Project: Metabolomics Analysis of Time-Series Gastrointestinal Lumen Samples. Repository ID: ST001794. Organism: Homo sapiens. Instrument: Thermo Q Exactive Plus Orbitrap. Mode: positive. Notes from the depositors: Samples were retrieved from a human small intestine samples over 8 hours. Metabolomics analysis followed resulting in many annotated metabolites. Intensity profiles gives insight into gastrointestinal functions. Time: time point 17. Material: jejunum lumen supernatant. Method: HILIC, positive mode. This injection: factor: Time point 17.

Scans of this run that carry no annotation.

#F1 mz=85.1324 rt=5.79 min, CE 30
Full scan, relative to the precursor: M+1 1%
85.1324; 48 | 68.1297; 100 | 66.1156; 48

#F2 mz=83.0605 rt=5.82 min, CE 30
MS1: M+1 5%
83.0605; 100 | 56.0499; 2

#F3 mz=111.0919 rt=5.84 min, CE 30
111.0919; 100 | 70.0654; 22

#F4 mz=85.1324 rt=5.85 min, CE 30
85.1324; 44 | 68.1296; 100 | 66.1156; 50

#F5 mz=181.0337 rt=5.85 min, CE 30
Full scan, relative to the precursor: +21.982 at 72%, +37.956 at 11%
154.4533; 93 | 123.0806; 100 | 102.4820; 86 | 99.4773; 85 | 96.6508; 88 | 57.7190; 85 | 52.5970; 85

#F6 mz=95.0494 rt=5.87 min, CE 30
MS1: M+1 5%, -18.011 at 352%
95.0493; 100 | 53.0391; 14

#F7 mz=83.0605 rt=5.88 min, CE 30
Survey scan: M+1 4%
83.0605; 100 | 56.0498; 2

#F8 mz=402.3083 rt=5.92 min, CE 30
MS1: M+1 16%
227.1761; 3 | 199.1804; 3 | 86.0967; 3 | 59.0607; 100

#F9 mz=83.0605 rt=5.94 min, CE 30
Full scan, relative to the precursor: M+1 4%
83.0605; 100 | 56.0498; 2

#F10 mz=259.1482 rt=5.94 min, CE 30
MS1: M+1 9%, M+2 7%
252.7959; 85 | 219.0715; 82 | 200.4146; 100 | 158.9345; 73 | 127.5722; 61 | 125.2236; 70 | 75.3955; 67 | 61.8528; 59 | 61.4968; 70 | 53.1084; 68 | 50.5239; 63

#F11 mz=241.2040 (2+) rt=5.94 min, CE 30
464.3741; 2 | 343.2688; 6 | 342.2647; 56 | 241.2043; 50 | 140.1437; 8 | 123.1171; 26 | 84.0810; 5 | 81.0701; 11 | 58.0655; 100 | 57.0703; 2

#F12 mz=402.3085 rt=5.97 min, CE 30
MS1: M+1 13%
321.2495; 3 | 278.7195; 2 | 203.2588; 2 | 59.0607; 100

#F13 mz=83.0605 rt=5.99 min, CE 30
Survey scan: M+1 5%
83.0605; 100 | 56.0499; 3

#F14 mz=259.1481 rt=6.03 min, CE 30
197.1208; 100 | 156.6111; 22 | 65.1265; 22 | 62.5459; 25 | 51.8857; 20

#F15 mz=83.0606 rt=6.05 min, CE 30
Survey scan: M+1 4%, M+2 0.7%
83.0605; 100 | 56.0499; 2

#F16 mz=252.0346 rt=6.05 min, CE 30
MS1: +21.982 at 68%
235.0082; 100 | 199.4825; 7 | 198.2582; 4 | 165.3081; 5 | 164.6087; 4 | 159.3737; 5

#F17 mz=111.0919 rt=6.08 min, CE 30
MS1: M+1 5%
111.0919; 100 | 70.0654; 22

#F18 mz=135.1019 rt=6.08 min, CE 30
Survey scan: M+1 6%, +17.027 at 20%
65.2015; 100

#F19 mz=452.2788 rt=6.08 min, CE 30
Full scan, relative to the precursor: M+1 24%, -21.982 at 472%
452.2781; 100 | 416.3107; 1 | 377.2462; 1 | 184.0755; 1 | 113.0723; 1 | 113.0647; 1

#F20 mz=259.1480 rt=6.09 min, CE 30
175.6305; 100 | 165.8246; 93 | 139.1463; 98

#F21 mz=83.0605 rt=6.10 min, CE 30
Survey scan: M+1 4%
83.0605; 100 | 56.0499; 2

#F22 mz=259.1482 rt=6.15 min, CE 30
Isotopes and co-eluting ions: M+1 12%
196.5448; 100 | 124.1742; 13 | 107.6529; 12 | 94.4297; 13 | 77.6433; 12 | 73.3452; 13 | 68.6916; 13 | 68.0077; 15 | 63.9325; 14 | 58.6627; 13

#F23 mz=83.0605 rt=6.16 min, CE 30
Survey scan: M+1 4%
83.0606; 100 | 56.0499; 2

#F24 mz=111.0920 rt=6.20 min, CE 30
111.0919; 100 | 70.0653; 18

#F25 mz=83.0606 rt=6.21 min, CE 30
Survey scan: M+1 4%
83.0605; 100 | 56.0499; 3

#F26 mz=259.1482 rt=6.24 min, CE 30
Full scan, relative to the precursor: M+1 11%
231.4355; 26 | 196.8303; 100 | 196.8092; 52 | 175.3481; 26 | 140.6805; 28 | 122.0357; 22 | 81.7076; 22 | 56.6974; 23

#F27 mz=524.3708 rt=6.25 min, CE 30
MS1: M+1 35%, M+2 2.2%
59.0607; 100

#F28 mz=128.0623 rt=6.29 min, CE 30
128.0624; 100 | 80.2663; 1

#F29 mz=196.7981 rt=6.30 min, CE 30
182.1089; 54 | 169.1011; 52 | 155.0856; 68 | 95.0857; 79 | 84.0446; 100 | 81.0702; 75 | 69.0699; 35 | 67.0545; 48

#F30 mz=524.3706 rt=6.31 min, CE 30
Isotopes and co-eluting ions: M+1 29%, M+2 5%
59.0607; 100

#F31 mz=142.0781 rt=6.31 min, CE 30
142.0782; 100 | 113.9640; 5 | 96.0526; 23 | 86.0965; 26

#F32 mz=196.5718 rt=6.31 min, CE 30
95.0858; 100 | 84.0446; 96 | 81.0700; 72

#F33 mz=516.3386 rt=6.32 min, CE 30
480.2786; 8 | 462.2682; 100 | 337.2534; 49 | 319.2429; 20 | 295.2430; 3 | 241.1955; 4 | 227.1797; 7 | 227.1432; 14 | 213.1644; 8 | 211.1488; 3 | 209.1331; 12 | 208.0644; 12 | 199.1487; 7 | 185.1328; 3 | 159.1172; 5 | 126.0223; 30 | 107.0857; 3 | 86.0966; 3

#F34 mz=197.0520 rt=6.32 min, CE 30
155.0859; 100 | 96.0891; 98 | 84.0445; 91

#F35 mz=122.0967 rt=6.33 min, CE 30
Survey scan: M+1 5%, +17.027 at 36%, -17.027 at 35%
122.0968; 100 | 79.0546; 1

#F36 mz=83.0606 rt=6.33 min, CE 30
83.0606; 100 | 56.0499; 2

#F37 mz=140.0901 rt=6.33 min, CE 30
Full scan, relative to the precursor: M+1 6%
140.0901; 100 | 113.0792; 2 | 97.0842; 7

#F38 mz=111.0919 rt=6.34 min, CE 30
111.0920; 100 | 70.0653; 22

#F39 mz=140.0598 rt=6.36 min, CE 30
140.0636; 8 | 140.0574; 9 | 113.0792; 30 | 97.0842; 100 | 95.0688; 9

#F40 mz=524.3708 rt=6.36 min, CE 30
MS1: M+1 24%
59.0608; 100

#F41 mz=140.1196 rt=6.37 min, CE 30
140.1236; 8 | 113.0793; 26 | 97.0843; 100

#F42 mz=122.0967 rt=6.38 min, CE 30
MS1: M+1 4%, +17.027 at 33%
122.0968; 100 | 79.0545; 1

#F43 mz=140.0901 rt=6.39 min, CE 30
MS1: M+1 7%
140.0902; 100 | 113.0794; 2 | 97.0842; 7

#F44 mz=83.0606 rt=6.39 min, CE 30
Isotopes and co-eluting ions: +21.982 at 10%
83.0606; 100 | 56.0499; 2

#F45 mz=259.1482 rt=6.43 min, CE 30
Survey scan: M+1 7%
239.0830; 19 | 198.0097; 66 | 197.9908; 33 | 146.0279; 100 | 141.0224; 19 | 116.0706; 21 | 58.0201; 17

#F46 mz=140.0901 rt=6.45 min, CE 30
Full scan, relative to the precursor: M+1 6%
140.0902; 100 | 113.0793; 2 | 97.0843; 7

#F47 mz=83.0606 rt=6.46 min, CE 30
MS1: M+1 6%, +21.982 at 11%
83.0606; 100 | 56.0499; 2

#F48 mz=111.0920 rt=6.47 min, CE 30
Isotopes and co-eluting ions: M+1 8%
111.0920; 100 | 70.0654; 22

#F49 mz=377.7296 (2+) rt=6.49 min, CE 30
492.3202; 10 | 395.2654; 19 | 393.2542; 6 | 367.2719; 5 | 360.1919; 5 | 296.1980; 18 | 294.1821; 3 | 263.1398; 13 | 246.6624; 6 | 197.1291; 16 | 169.1345; 7 | 72.0808; 3 | 70.0654; 100

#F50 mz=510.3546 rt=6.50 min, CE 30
510.3525; 98 | 493.8468; 24 | 453.8564; 23 | 447.2948; 23 | 440.3011; 20 | 429.2860; 100 | 412.2841; 34 | 411.2744; 31 | 336.2416; 46 | 224.9878; 20 | 118.9720; 26 | 114.9922; 18 | 63.0955; 22

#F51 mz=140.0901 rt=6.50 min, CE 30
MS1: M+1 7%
140.0902; 100 | 113.0790; 3 | 97.0843; 7

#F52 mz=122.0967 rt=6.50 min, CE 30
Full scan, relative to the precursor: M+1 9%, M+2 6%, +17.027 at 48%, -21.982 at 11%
122.0968; 100 | 79.0545; 2

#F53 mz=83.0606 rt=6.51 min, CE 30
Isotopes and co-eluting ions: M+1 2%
83.0606; 100 | 56.0498; 2

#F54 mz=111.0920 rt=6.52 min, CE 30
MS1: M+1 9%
111.0920; 100 | 70.0654; 22

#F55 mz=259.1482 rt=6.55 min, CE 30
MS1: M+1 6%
255.1844; 24 | 116.0711; 100 | 90.4566; 24 | 86.1672; 25 | 65.2798; 22 | 63.5375; 23 | 58.1076; 25 | 54.9138; 23 | 53.5456; 25

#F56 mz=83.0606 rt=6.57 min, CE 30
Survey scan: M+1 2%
83.0606; 100 | 56.0499; 2

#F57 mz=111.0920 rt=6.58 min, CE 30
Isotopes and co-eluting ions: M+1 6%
111.0920; 100 | 70.0654; 20

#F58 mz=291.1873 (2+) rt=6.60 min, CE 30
368.2359; 2 | 367.2353; 31 | 339.2383; 2 | 310.2131; 5 | 197.1295; 7 | 169.1342; 23 | 72.0810; 11 | 70.0654; 100

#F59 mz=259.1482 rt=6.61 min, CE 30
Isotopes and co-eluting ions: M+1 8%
222.0046; 100 | 221.0304; 84 | 152.0885; 95 | 61.9548; 88

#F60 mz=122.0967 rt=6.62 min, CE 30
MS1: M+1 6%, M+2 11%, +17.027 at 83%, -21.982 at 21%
122.0967; 100 | 79.0544; 1

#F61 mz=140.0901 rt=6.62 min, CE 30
140.0902; 100 | 113.0792; 1 | 112.0952; 2 | 107.0892; 1 | 97.0842; 8

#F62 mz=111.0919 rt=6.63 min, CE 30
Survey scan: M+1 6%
111.0919; 100 | 70.0653; 23

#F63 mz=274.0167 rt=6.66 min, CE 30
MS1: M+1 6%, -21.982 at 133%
274.0168; 18 | 234.7723; 3 | 231.0103; 42 | 228.9964; 4 | 213.9841; 7 | 209.0295; 11 | 203.9990; 3 | 188.0049; 50 | 185.9891; 100 | 170.9785; 3 | 160.0245; 3 | 144.9990; 4 | 142.9829; 3 | 89.9931; 4 | 87.9772; 62

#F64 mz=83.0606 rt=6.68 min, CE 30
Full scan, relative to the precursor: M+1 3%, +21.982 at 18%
83.0606; 100 | 56.0499; 2

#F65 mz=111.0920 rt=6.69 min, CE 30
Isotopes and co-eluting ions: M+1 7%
111.0920; 100 | 70.0654; 24

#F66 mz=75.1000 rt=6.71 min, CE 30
75.0999; 100 | 75.0555; 2

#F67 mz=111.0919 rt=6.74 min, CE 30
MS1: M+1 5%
111.0919; 100 | 70.0653; 23

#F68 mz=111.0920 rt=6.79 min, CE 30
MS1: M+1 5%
111.0919; 100 | 70.0653; 22

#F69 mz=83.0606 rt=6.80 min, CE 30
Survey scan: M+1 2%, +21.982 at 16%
83.0606; 100 | 56.0499; 2

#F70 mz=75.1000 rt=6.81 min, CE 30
75.0999; 100

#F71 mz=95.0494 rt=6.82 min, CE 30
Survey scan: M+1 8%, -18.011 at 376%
95.0494; 100 | 53.0392; 8

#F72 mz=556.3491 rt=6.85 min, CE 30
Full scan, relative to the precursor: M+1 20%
273.7726; 82 | 264.5710; 100 | 140.5022; 89 | 104.7732; 84 | 97.8448; 98 | 75.5292; 85

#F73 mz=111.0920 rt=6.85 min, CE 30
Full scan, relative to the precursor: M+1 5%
111.0920; 100 | 70.0654; 22

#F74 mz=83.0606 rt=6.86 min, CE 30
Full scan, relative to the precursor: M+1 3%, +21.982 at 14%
83.0606; 100 | 56.0498; 2
